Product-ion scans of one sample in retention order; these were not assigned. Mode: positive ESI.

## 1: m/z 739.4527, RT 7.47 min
739.4515 / 100 | 198.9554 / 78
216.9673 / 9 | 475.2509 / 7
497.2217 / 7 | 523.4692 / 5
509.4524 / 5 | 190.8820 / 4
737.4348 / 4 | 476.2319 / 4
341.2585 / 4 | 685.4294 / 3
287.1851 / 3 | 299.2440 / 3

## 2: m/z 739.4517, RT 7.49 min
739.4521 / 100 | 198.9550 / 98
497.2202 / 12 | 216.9670 / 10
475.2410 / 9 | 523.4730 / 6
190.8845 / 5 | 509.4570 / 4
199.9574 / 4 | 341.2593 / 3
287.1750 / 3 | 737.4457 / 3
423.1756 / 3 | 251.1183 / 3

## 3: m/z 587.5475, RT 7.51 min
587.5478 / 100 | 558.0135 / 4
437.1897 / 2 | 585.5023 / 1
586.0355 / 1

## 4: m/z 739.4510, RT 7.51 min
739.4514 / 100 | 198.9548 / 98
497.2242 / 10 | 216.9669 / 8
475.2391 / 6 | 176.9714 / 5
509.4510 / 5 | 287.1854 / 5
737.4264 / 4 | 341.2574 / 4
190.8793 / 4 | 476.2434 / 4
523.4656 / 4 | 498.2290 / 3

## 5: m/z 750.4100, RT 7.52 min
709.3837 / 100 | 711.3808 / 61
710.3852 / 47 | 712.3847 / 21
194.9852 / 3 | 713.3843 / 3
693.3501 / 3 | 198.9527 / 3
750.4011 / 3 | 575.4589 / 2
695.3591 / 2 | 653.3257 / 1
747.5288 / 1 | 176.9734 / 1

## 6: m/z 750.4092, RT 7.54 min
709.3824 / 100 | 710.3853 / 45
711.3813 / 44 | 712.3847 / 18
713.3911 / 3 | 194.9834 / 3
198.9562 / 3 | 693.3484 / 2
695.3499 / 2 | 523.4729 / 1
694.3588 / 1 | 216.9616 / 1
576.4762 / 1

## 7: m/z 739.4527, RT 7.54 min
739.4508 / 100 | 198.9547 / 75
475.2428 / 12 | 216.9676 / 9
287.1854 / 7 | 497.2217 / 7
423.1889 / 6 | 523.4709 / 4
509.4461 / 4 | 176.9717 / 3
524.4874 / 3 | 255.2174 / 3
311.2856 / 3 | 341.2550 / 3

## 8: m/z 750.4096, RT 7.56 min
709.3825 / 100 | 711.3837 / 53
710.3860 / 50 | 712.3834 / 23
713.3826 / 5 | 198.9554 / 5
693.3539 / 2 | 523.4616 / 2
750.4141 / 2 | 194.9811 / 1
695.3533 / 1 | 747.4783 / 1
119.0580 / 1 | 694.3448 / 1

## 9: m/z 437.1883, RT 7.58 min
437.1903 / 100 | 435.2170 / 5
303.1065 / 4

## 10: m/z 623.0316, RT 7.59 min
540.0035 / 100 | 623.0317 / 88
477.9858 / 39 | 558.0146 / 33
475.9910 / 21 | 393.9628 / 19
455.9834 / 17 | 413.9706 / 13
415.9661 / 12 | 331.9451 / 9
541.0056 / 8 | 351.9510 / 6
289.9322 / 6 | 457.9781 / 6

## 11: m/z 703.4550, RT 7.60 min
194.9831 / 100 | 703.4555 / 29
509.4529 / 22 | 510.4551 / 7
531.4361 / 3 | 355.0636 / 3
195.9882 / 3 | 701.4125 / 2
223.0462 / 2 | 95.0532 / 2
700.4237 / 2 | 532.4410 / 2
511.4628 / 1 | 176.9666 / 1

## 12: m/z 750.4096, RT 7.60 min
709.3818 / 100 | 711.3819 / 48
710.3854 / 44 | 712.3851 / 19
713.3873 / 4 | 198.9551 / 3
695.3574 / 2 | 693.3531 / 2
750.4089 / 1 | 694.3636 / 1
194.9817 / 1

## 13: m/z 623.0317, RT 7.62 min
540.0045 / 100 | 623.0324 / 94
477.9859 / 40 | 558.0164 / 34
393.9635 / 29 | 475.9909 / 26
455.9828 / 22 | 415.9662 / 15
331.9429 / 14 | 413.9700 / 13
541.0078 / 10 | 351.9507 / 9
289.9298 / 8 | 457.9787 / 7

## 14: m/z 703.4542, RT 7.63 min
194.9833 / 100 | 703.4535 / 19
509.4541 / 17 | 510.4582 / 8
531.4363 / 7 | 511.4589 / 4
195.9902 / 3 | 176.9738 / 2
95.0527 / 2 | 475.2436 / 2
211.1925 / 2 | 532.4349 / 2
479.2362 / 1 | 299.2501 / 1

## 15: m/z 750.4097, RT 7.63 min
709.3828 / 100 | 711.3810 / 55
710.3866 / 48 | 712.3869 / 19
713.3812 / 3 | 194.9829 / 2
198.9547 / 2 | 693.3495 / 2
750.4077 / 2 | 523.4759 / 1

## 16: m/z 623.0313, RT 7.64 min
540.0044 / 100 | 623.0314 / 93
477.9857 / 37 | 558.0143 / 36
475.9896 / 23 | 393.9639 / 20
455.9832 / 20 | 415.9665 / 16
413.9704 / 15 | 331.9441 / 15
541.0054 / 12 | 351.9518 / 9
289.9287 / 7 | 457.9780 / 6

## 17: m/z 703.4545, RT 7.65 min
194.9833 / 100 | 509.4560 / 21
703.4554 / 15 | 195.9877 / 5
510.4601 / 4 | 355.0655 / 2
549.4521 / 2 | 511.4577 / 2
137.1060 / 2 | 176.9722 / 2
532.4403 / 2 | 701.3837 / 2
223.0466 / 1 | 461.2172 / 1

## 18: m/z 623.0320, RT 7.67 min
540.0044 / 100 | 623.0317 / 87
558.0157 / 34 | 477.9845 / 33
475.9899 / 23 | 393.9645 / 18
455.9829 / 18 | 415.9654 / 14
413.9720 / 13 | 331.9434 / 10
541.0072 / 9 | 351.9499 / 8
457.9808 / 7 | 289.9303 / 6

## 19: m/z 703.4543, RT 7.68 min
194.9833 / 100 | 509.4522 / 23
703.4563 / 22 | 510.4576 / 10
195.9859 / 5 | 531.4349 / 4
176.9716 / 2 | 196.9879 / 2
511.4618 / 2 | 359.0179 / 2
475.2397 / 2 | 355.0649 / 2
109.0709 / 2 | 532.4402 / 2

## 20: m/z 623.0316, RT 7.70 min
540.0034 / 100 | 623.0315 / 82
477.9864 / 40 | 558.0143 / 32
455.9828 / 22 | 475.9898 / 21
393.9629 / 21 | 415.9668 / 15
413.9704 / 13 | 331.9445 / 12
541.0067 / 9 | 351.9514 / 9
457.9766 / 7 | 289.9306 / 6

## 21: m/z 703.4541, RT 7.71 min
194.9834 / 100 | 509.4525 / 17
703.4562 / 16 | 531.4375 / 7
510.4617 / 6 | 195.9858 / 4
176.9714 / 3 | 511.4594 / 3
355.0575 / 2 | 532.4371 / 2
211.1849 / 2 | 109.0713 / 2
701.4125 / 1 | 95.0518 / 1

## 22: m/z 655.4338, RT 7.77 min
460.2905 / 100 | 655.4338 / 91
445.2651 / 46 | 461.2953 / 39
446.2701 / 13 | 443.2907 / 5
255.1252 / 5 | 417.2403 / 4
244.1160 / 4 | 179.0462 / 4
478.2962 / 3 | 158.9444 / 3
462.3010 / 3 | 560.4721 / 3

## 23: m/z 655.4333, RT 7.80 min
655.4330 / 100 | 460.2903 / 89
461.2955 / 24 | 445.2634 / 24
537.4796 / 7 | 446.2749 / 6
462.3055 / 5 | 478.3051 / 4
443.2838 / 4 | 653.2762 / 3
255.1219 / 3 | 218.1094 / 3
559.4672 / 3 | 244.1152 / 3

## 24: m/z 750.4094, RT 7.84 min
709.3820 / 100 | 711.3818 / 54
710.3851 / 47 | 712.3845 / 19
713.3870 / 3 | 693.3494 / 2
198.9560 / 1 | 695.3543 / 1
750.4070 / 1

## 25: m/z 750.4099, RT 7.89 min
709.3830 / 100 | 711.3832 / 54
710.3851 / 51 | 712.3849 / 21
713.3886 / 4 | 693.3530 / 2
750.4090 / 1 | 694.3516 / 1

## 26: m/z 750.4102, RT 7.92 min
709.3815 / 100 | 711.3823 / 55
710.3854 / 49 | 712.3851 / 23
713.3868 / 4 | 693.3517 / 3
653.3214 / 1 | 695.3486 / 1
198.9565 / 1 | 750.4152 / 1

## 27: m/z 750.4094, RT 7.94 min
709.3817 / 100 | 710.3869 / 50
711.3824 / 50 | 712.3832 / 21
713.3901 / 3 | 693.3480 / 2
198.9562 / 2 | 750.4058 / 1

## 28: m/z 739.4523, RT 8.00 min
739.4529 / 100 | 198.9552 / 71
216.9680 / 8 | 475.2388 / 8
199.9580 / 5 | 497.2181 / 5
423.1866 / 4 | 287.1823 / 3
721.4481 / 2 | 665.4205 / 2
476.2427 / 2 | 498.2284 / 1
401.2017 / 1 | 200.9612 / 1

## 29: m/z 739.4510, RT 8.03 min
739.4510 / 100 | 198.9553 / 68
216.9671 / 11 | 475.2390 / 9
497.2244 / 8 | 287.1837 / 6
199.9599 / 3 | 423.1818 / 3
476.2399 / 2 | 288.1865 / 2
437.1882 / 2 | 176.9694 / 2
200.9626 / 2 | 665.4285 / 2

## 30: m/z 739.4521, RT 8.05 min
739.4510 / 100 | 198.9548 / 74
216.9692 / 11 | 475.2418 / 7
423.1810 / 6 | 497.2212 / 6
287.1835 / 4 | 176.9723 / 3
476.2443 / 2 | 523.4797 / 2
199.9614 / 2 | 498.2173 / 1
665.4083 / 1 | 479.2073 / 1

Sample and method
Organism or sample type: Staphylococcus sp.
Acquired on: impact HD
Preparation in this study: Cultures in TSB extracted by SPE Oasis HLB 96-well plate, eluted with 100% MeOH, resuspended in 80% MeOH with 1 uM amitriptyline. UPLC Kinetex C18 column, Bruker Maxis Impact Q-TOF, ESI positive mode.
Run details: setting: human skin isolate; medium: TSB; material: culture extract of skin isolate; extract: SPE HLB, 100% MeOH elution
Study: Human Skin Microbiome Isolates
Keywords: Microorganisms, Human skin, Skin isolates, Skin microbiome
